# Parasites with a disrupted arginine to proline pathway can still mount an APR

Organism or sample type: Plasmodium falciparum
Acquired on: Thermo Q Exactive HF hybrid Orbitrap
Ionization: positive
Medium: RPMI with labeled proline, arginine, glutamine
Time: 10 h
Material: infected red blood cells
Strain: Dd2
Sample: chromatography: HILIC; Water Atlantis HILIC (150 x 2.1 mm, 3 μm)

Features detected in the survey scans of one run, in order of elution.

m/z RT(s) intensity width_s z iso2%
74.096 86 2.9e6 2 - -
158.027 86 1.1e6 8 - -
118.065 87 5.3e5 6 - -
195.088 87 1.3e6 3 - -
194.154 87 4.8e5 37 - -
153.077 87 4.7e5 8 - -
74.096 87 3.0e6 4 - -
186.222 87 1.1e6 8 - -
216.085 88 7.7e5 17 - -
141.000 88 4.4e5 5 - -
171.149 88 4.1e5 1 - -
195.088 89 1.3e6 3 - -
158.027 90 9.7e5 3 - -
141.000 90 4.0e5 1 - -
74.096 91 2.3e6 4 - -
153.077 91 4.6e5 5 - -
195.088 92 1.2e6 1 - -
158.027 92 1.0e6 2 - -
171.149 92 4.4e5 3 - -
125.090 93 1.6e6 2 - -
195.088 93 1.3e6 2 - -
186.222 93 1.1e6 3 - -
163.133 93 4.5e5 9 - -
171.149 94 4.4e5 3 - -
158.027 94 1.1e6 9 - -
163.133 95 4.3e5 1 - -
141.000 95 4.1e5 1 - -
118.065 95 5.3e5 4 - -
125.090 96 1.5e6 3 - -
195.088 96 1.3e6 2 - -
186.222 96 1.1e6 1 - -
201.232 96 4.5e5 12 - -
194.154 96 4.4e5 2 - -
279.093 96 6.9e5 25 - -
153.077 96 4.4e5 4 - -
186.222 97 1.1e6 2 - -
163.133 97 4.2e5 3 - -
694.612 97 5.6e5 4 1 15
153.077 98 4.3e5 8 - -
194.154 98 4.1e5 2 - -
195.088 99 1.2e6 2 - -
195.088 100 1.1e6 1 - -
118.065 100 5.1e5 5 - -
758.220 100 4.3e5 4 1 45
194.154 100 4.0e5 13 - -
195.088 100 1.1e6 7 - -
684.201 101 8.3e5 3 1 35
532.439 101 7.0e5 4 1 4
610.183 101 1.4e6 4 1 32
663.453 101 1.2e6 3 1 10
536.165 102 1.6e6 4 1 25
118.065 102 4.7e5 2 - -
172.115 103 7.4e5 1 - -
149.023 103 5.4e5 2 - -
634.649 104 1.2e6 4 - -
462.323 104 1.0e6 3 - -
447.346 104 8.5e5 5 1 5
336.325 104 4.1e5 4 - -
419.315 104 4.0e5 5 - -
682.362 104 1.2e6 4 1 8
409.183 104 9.0e5 4 1 -
420.276 104 6.9e5 4 - -
635.652 104 5.8e5 4 1 -
371.315 104 3.9e5 4 - -
391.283 105 1.1e6 4 1 -
186.222 105 8.8e5 7 - -
479.372 105 7.7e5 4 1 6
531.274 105 6.3e5 4 1 -
377.228 105 4.4e5 4 - -
363.252 105 5.6e5 4 1 -
379.237 106 1.8e6 4 1 -
171.138 106 9.9e5 5 - -
564.295 106 5.8e5 5 1 -
172.115 107 2.2e6 6 1 5
251.046 108 5.2e5 4 1 -
475.296 108 4.4e5 3 1 -
365.221 108 1.3e6 3 1 -
313.143 108 6.1e5 4 1 -
425.304 108 5.5e5 4 1 -
463.377 108 4.9e5 7 - -
351.206 108 4.4e5 3 1 -
163.075 108 1.6e6 3 1 -
149.023 108 1.4e6 6 1 -
279.158 108 4.6e5 3 1 -
343.153 109 5.6e5 3 1 -
255.231 109 4.7e5 3 1 -
269.247 109 4.2e5 4 1 -
307.226 109 1.3e6 3 1 -
116.053 109 8.0e5 4 - -
157.122 109 6.3e5 3 1 -
325.237 109 1.9e6 3 1 -
546.285 109 8.4e5 3 1 -
447.383 109 2.7e6 4 1 4
512.300 109 1.3e6 3 1 8
707.605 109 7.5e5 3 1 -
313.237 109 6.4e5 3 1 -
295.226 109 4.6e5 3 1 -
683.607 109 4.6e5 4 1 -
553.389 109 4.5e5 3 1 -
330.263 109 4.4e5 3 1 -
730.681 110 4.2e5 4 1 -
158.027 110 1.0e6 11 - -
95.085 111 6.0e5 4 - -
81.070 111 5.2e5 1 - -
109.101 111 4.3e5 6 - -
92.336 111 9.3e5 1 - -
135.117 111 8.6e5 2 1 -
250.987 112 3.4e6 4 1 -
223.988 112 1.9e6 5 1 4
92.336 112 1.8e6 2 - -
92.337 112 1.6e6 3 - -
657.592 112 1.5e6 4 1 10
161.132 112 1.3e6 3 1 -
383.366 112 1.1e6 3 1 -
243.210 112 1.1e6 3 1 -
265.003 112 1.1e6 4 - -
147.117 112 1.0e6 3 1 -
175.148 112 9.2e5 3 1 -
118.065 112 8.1e5 16 - -
395.367 112 7.3e5 3 1 -
121.101 112 7.3e5 3 - -
429.372 112 6.7e5 3 - -
91.054 112 5.9e5 7 - -
149.132 112 5.7e5 3 - -
105.070 112 5.5e5 2 - -
81.070 112 5.4e5 3 - -
203.179 112 4.8e5 3 1 -
381.351 112 4.4e5 2 1 -
107.085 112 4.0e5 4 - -
397.382 112 1.6e6 3 1 4
385.346 112 1.6e6 5 1 -
367.335 112 8.7e5 3 - -
95.085 112 7.8e5 3 - -
119.086 112 7.7e5 2 - -
182.962 112 5.7e5 5 - -
257.226 112 5.4e5 3 1 -
92.587 112 5.2e5 3 - -
189.164 112 5.1e5 3 1 -
92.588 112 4.7e5 3 - -
272.969 112 4.6e5 5 - -
399.325 112 4.6e5 3 1 -
219.211 112 4.6e5 3 1 -
370.340 112 4.4e5 3 - -
421.316 112 4.2e5 3 - -
409.330 112 1.1e6 3 1 -
277.128 113 8.3e5 6 1 -
393.285 113 7.8e5 4 - -
119.086 113 1.0e6 2 - -
676.659 113 5.6e5 2 1 -
699.602 113 4.8e5 5 - -
462.202 113 4.1e5 3 1 -
198.185 114 3.7e6 1 - -
100.075 114 2.5e6 1 - -
723.599 114 1.8e6 3 1 10
674.643 114 1.0e6 3 1 -
746.676 114 9.1e5 4 1 14
77.957 114 5.6e5 4 - -
77.956 114 8.8e5 4 - -
381.314 114 7.5e5 6 1 -
267.171 116 2.9e6 3 1 -
644.596 116 1.0e6 3 1 -
156.138 116 8.5e5 3 1 -
98.984 116 7.5e5 7 - -
174.149 116 7.2e5 3 1 -
704.627 116 6.1e5 4 1 -
211.109 116 4.7e5 3 - -
72.068 116 4.4e5 3 - -
78.068 116 4.1e5 4 - -
602.586 116 1.5e6 2 1 -
634.612 116 7.4e5 3 1 -
622.614 116 7.0e5 3 1 10
618.581 116 6.2e5 2 1 -
670.611 116 4.6e5 2 1 -
401.341 117 3.3e6 3 1 5
592.566 117 6.1e5 2 1 -
594.582 117 5.9e5 2 1 -
417.335 117 5.1e5 3 1 -
566.550 118 1.6e6 3 1 -
135.080 118 1.5e6 1 - -
548.540 118 8.5e5 3 1 -
133.065 118 8.4e5 5 - -
546.524 118 3.9e5 3 1 -
564.534 118 8.3e5 3 1 -
91.054 118 1.2e6 1 - -
493.217 118 1.1e6 3 1 -
476.191 118 7.0e5 3 1 -
520.508 119 3.5e6 2 1 7
107.085 119 1.8e6 1 - -
102.128 119 1.1e6 5 - -
536.503 119 6.9e5 2 1 -
560.500 119 5.0e5 2 1 -
146.060 119 4.4e5 4 - -
147.065 119 4.2e5 1 - -
510.488 119 3.8e5 3 1 -
397.200 120 2.4e6 4 1 5
295.117 120 2.3e6 4 1 -
107.085 120 2.1e6 2 1 -
91.054 120 1.9e6 3 1 -
103.801 120 1.6e6 2 - -
488.300 120 6.8e5 5 1 -
